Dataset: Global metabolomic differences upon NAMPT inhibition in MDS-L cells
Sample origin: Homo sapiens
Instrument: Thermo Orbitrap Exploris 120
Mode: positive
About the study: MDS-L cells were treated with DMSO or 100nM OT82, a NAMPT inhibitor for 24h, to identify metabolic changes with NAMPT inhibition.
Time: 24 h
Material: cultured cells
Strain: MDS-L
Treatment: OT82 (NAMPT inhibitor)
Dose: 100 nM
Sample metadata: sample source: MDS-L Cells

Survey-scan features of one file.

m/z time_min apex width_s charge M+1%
286.906 3.92 1.3e5 5 - -
284.911 3.92 3.6e5 6 - -
952.856 3.92 1.7e5 2 - -
140.951 3.92 1.1e5 2 - -
779.428 3.93 2.1e5 2 - -
254.915 3.93 1.6e5 8 - -
196.997 3.93 1.3e5 3 - -
893.753 3.94 1.6e5 2 - -
78.999 3.94 1.3e5 12 - -
166.004 3.94 1.2e5 8 - -
165.983 3.95 4.1e5 12 - -
102.010 3.95 2.4e5 9 - -
98.016 3.95 2.3e5 6 - -
163.984 3.95 2.0e5 9 - -
129.536 3.95 1.5e5 4 - -
283.910 3.96 3.5e5 7 - -
94.547 3.96 1.5e5 7 - -
174.128 3.96 1.5e5 3 - -
242.884 3.96 1.3e5 7 - -
199.975 3.96 1.4e5 4 - -
779.884 3.96 1.4e5 3 - -
174.953 3.97 4.9e5 8 - -
172.006 3.97 4.8e5 14 - -
280.915 3.97 4.4e5 6 - -
247.468 3.97 1.6e5 9 - -
127.979 3.97 1.6e5 9 - -
239.889 3.97 1.4e5 5 - -
143.981 3.97 9.1e4 2 - -
90.005 3.97 4.8e5 12 - -
138.480 3.97 3.8e5 17 - -
141.995 3.97 2.1e5 15 - -
117.028 3.97 1.6e5 5 - -
213.983 3.97 1.4e5 6 - -
193.999 3.97 1.2e5 5 - -
82.022 3.97 1.0e5 1 - -
158.972 3.97 9.0e4 2 - -
714.643 3.97 3.1e5 2 - -
83.536 3.97 1.6e5 4 - -
160.984 3.97 1.1e5 2 - -
102.533 3.97 1.0e5 5 - -
318.887 3.98 1.9e5 5 - -
72.937 3.98 1.7e5 5 - -
160.971 3.98 1.4e5 6 - -
119.029 3.99 4.1e5 3 - -
213.946 3.99 2.5e5 6 - -
224.012 3.99 2.1e5 8 - -
103.956 3.99 1.3e5 3 - -
149.940 3.99 1.1e5 3 - -
139.018 3.99 1.1e5 3 - -
184.989 3.99 1.0e5 10 - -
131.930 3.99 2.4e5 7 - -
161.494 3.99 2.1e5 6 - -
107.518 3.99 2.1e5 14 - -
143.959 3.99 2.0e5 5 - -
113.029 3.99 1.6e5 4 - -
123.964 3.99 1.5e5 6 - -
155.987 4.00 1.9e5 11 - -
121.966 4.00 1.8e5 12 - -
145.986 4.00 1.8e5 8 - -
122.964 4.00 1.5e5 11 - -
188.000 4.00 1.4e5 6 - -
117.982 4.00 1.1e5 3 - -
196.997 4.00 1.1e5 5 - -
200.996 4.00 3.6e5 18 - -
155.975 4.00 1.7e5 23 - -
169.006 4.00 1.3e5 4 - -
170.961 4.00 1.1e5 3 - -
77.500 4.00 9.0e4 7 - -
107.020 4.01 4.0e5 11 - -
142.962 4.01 3.3e5 13 - -
181.996 4.01 2.7e5 2 - -
710.221 4.01 1.2e5 3 - -
779.427 4.01 9.2e4 2 - -
133.927 4.01 8.8e4 2 - -
108.962 4.01 8.6e4 3 - -
117.530 4.01 3.3e5 5 - -
118.029 4.01 1.4e5 1 - -
98.016 4.01 3.7e5 4 - -
932.942 4.01 2.7e5 1 - -
125.536 4.01 1.6e5 10 - -
197.001 4.01 1.5e5 8 - -
140.981 4.01 1.2e5 5 - -
286.892 4.01 1.2e5 6 - -
300.921 4.01 1.1e5 7 - -
104.031 4.01 1.1e5 6 - -
188.458 4.01 1.0e5 4 - -
779.338 4.01 1.0e5 2 - -
247.167 4.01 9.6e4 3 - -
160.006 4.02 1.4e5 7 - -
224.992 4.02 1.3e5 9 - -
160.972 4.02 1.2e5 9 - -
148.019 4.02 1.2e5 6 - -
387.814 4.02 8.0e4 4 - -
305.900 4.02 3.7e5 15 - -
359.819 4.02 1.8e5 8 - -
183.982 4.02 1.7e5 9 - -
161.970 4.02 1.3e5 11 - -
114.961 4.02 1.2e5 6 - -
170.488 4.02 1.1e5 7 - -
249.957 4.02 1.0e5 7 - -
103.009 4.02 8.0e4 2 - -
221.994 4.03 1.1e5 8 - -
100.932 4.03 1.1e5 6 - -
326.920 4.03 1.1e5 6 - -
89.002 4.03 8.2e4 2 - -
181.996 4.03 2.6e5 7 - -
129.979 4.03 2.3e5 23 - -
157.974 4.03 2.2e5 18 - -
91.009 4.03 1.0e5 6 - -
147.984 4.03 7.4e4 5 - -
119.029 4.04 3.5e5 6 - -
456.168 4.04 1.1e5 11 - -
290.913 4.04 9.0e4 6 - -
156.994 4.04 8.7e4 5 - -
273.892 4.04 6.3e4 2 - -
131.035 4.04 1.6e5 4 - -
621.320 4.04 1.6e5 4 - -
289.889 4.04 1.2e5 7 - -
113.519 4.04 7.3e4 2 - -
69.495 4.04 6.1e4 2 - -
145.035 4.05 3.8e5 25 - -
142.991 4.05 1.1e5 8 - -
163.491 4.05 9.0e4 3 - -
191.001 4.05 1.8e5 11 - -
82.022 4.05 1.0e5 4 - -
173.001 4.05 8.7e4 4 - -
160.984 4.05 7.4e4 7 - -
285.894 4.06 1.9e5 15 - -
714.560 4.06 1.1e5 2 - -
109.516 4.06 9.4e4 5 - -
143.981 4.06 8.1e4 2 - -
193.930 4.06 3.4e5 39 - -
126.987 4.06 1.7e5 10 - -
117.982 4.06 1.0e5 3 - -
119.517 4.06 9.4e4 8 - -
173.978 4.06 6.8e4 7 - -
320.884 4.06 6.4e4 5 - -
120.026 4.06 1.2e5 3 - -
709.935 4.06 8.4e4 3 - -
69.495 4.06 7.9e4 3 - -
302.916 4.06 7.7e4 2 - -
246.862 4.06 7.3e4 6 - -
119.957 4.06 7.3e4 5 - -
193.504 4.06 7.2e4 6 - -
226.012 4.06 6.3e4 2 - -
157.013 4.06 6.3e4 2 - -
135.970 4.07 8.1e4 6 - -
261.465 4.07 8.0e4 8 - -
326.937 4.07 7.9e4 5 - -
150.988 4.07 6.8e4 3 - -
226.954 4.07 6.6e4 2 - -
130.979 4.07 6.0e4 5 - -
199.975 4.07 5.5e4 1 - -
98.016 4.07 2.4e5 5 - -
67.996 4.07 1.5e5 9 - -
193.989 4.07 1.3e5 6 - -
301.474 4.07 1.0e5 2 - -
90.510 4.07 8.2e4 3 - -
145.990 4.07 7.9e4 2 - -
139.018 4.07 7.7e4 5 - -
348.947 4.07 7.3e4 11 - -
303.904 4.07 7.0e4 4 - -
102.553 4.07 6.8e4 1 - -
102.533 4.07 6.6e4 7 - -
100.040 4.07 5.5e4 2 - -
86.006 4.08 9.5e4 7 - -
165.994 4.08 7.8e4 4 - -
158.993 4.08 5.3e4 2 - -
100.513 4.08 4.9e4 3 - -
101.012 4.08 1.2e5 7 - -
362.226 4.08 5.3e4 3 - -
143.959 4.09 1.4e5 1 - -
238.463 4.09 8.6e4 3 - -
108.015 4.09 8.4e4 4 - -
271.227 4.09 7.0e4 3 - -
137.964 4.09 6.9e4 12 - -
200.991 4.09 5.1e4 2 - -
100.014 4.09 3.0e5 3 - -
113.029 4.09 1.8e5 6 - -
112.022 4.09 1.1e5 5 - -
103.956 4.09 8.0e4 5 - -
163.491 4.09 7.7e4 3 - -
144.999 4.09 6.6e4 3 - -
102.509 4.09 6.6e4 5 - -
118.016 4.09 5.6e4 3 - -
131.035 4.10 1.0e5 3 - -
214.004 4.10 9.6e4 8 - -
318.908 4.10 7.1e4 11 - -
114.517 4.10 6.5e4 5 - -
302.896 4.10 6.1e4 1 - -
182.496 4.10 5.0e4 2 - -
217.034 4.10 4.3e4 3 - -
185.081 4.10 4.1e4 4 - -
143.959 4.10 1.3e5 1 - -
69.994 4.10 8.7e4 4 - -
288.892 4.10 9.5e4 4 - -
200.990 4.10 8.8e4 2 - -
154.475 4.10 6.6e4 2 - -
173.956 4.10 4.5e4 2 - -
89.003 4.11 8.7e4 4 - -
